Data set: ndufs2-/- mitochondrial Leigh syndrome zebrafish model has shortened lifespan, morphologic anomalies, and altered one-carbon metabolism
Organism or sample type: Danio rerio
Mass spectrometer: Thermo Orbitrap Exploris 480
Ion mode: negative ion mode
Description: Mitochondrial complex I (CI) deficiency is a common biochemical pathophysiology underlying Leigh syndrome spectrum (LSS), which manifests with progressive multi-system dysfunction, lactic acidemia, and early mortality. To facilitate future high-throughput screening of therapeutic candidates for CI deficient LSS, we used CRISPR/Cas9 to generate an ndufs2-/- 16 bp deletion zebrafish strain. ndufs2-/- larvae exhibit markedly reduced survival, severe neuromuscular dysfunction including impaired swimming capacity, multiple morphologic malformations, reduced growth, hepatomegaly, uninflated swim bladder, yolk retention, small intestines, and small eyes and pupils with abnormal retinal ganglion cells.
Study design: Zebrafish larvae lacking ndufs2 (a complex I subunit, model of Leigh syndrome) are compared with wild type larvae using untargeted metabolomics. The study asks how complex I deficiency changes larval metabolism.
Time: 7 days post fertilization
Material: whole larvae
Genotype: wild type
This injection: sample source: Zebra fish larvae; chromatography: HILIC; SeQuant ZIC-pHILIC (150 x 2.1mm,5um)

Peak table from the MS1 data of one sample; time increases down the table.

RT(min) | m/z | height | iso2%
4.90 | 92.026 | 1.4e5 | -
4.90 | 778.133 | 1.3e5 | -
4.90 | 227.104 | 1.2e5 | -
4.90 | 255.229 | 1.2e5 | -
4.90 | 370.015 | 1.1e5 | -
4.93 | 165.023 | 1.2e6 | -
4.93 | 159.067 | 4.4e5 | -
4.93 | 236.075 | 3.0e5 | -
4.93 | 901.467 | 2.5e5 | -
4.93 | 888.455 | 1.9e5 | -
4.93 | 669.118 | 1.9e5 | -
4.93 | 155.035 | 1.6e5 | -
4.93 | 587.308 | 1.6e5 | -
4.93 | 249.110 | 1.5e5 | -
4.93 | 519.258 | 1.4e5 | -
4.93 | 185.155 | 1.3e5 | -
4.93 | 456.898 | 1.2e5 | -
4.93 | 221.155 | 1.2e5 | -
4.95 | 89.025 | 1.7e6 | -
4.95 | 553.154 | 1.3e6 | -
4.95 | 237.076 | 9.2e5 | -
4.95 | 224.060 | 8.6e5 | -
4.95 | 302.173 | 3.4e5 | -
4.95 | 417.200 | 3.3e5 | -
4.95 | 461.059 | 2.8e5 | -
4.95 | 138.056 | 1.8e5 | -
4.95 | 213.186 | 1.8e5 | -
4.95 | 302.005 | 1.6e5 | -
4.95 | 204.060 | 1.4e5 | -
4.95 | 342.023 | 1.4e5 | -
4.95 | 160.936 | 1.3e5 | -
4.95 | 227.141 | 1.2e5 | -
4.98 | 394.100 | 9.9e5 | -
4.98 | 299.075 | 7.3e5 | -
4.98 | 217.035 | 4.8e5 | -
4.98 | 495.148 | 4.2e5 | -
4.98 | 272.056 | 3.0e5 | -
4.98 | 288.157 | 3.0e5 | -
4.98 | 295.093 | 2.8e5 | -
4.98 | 346.162 | 2.7e5 | -
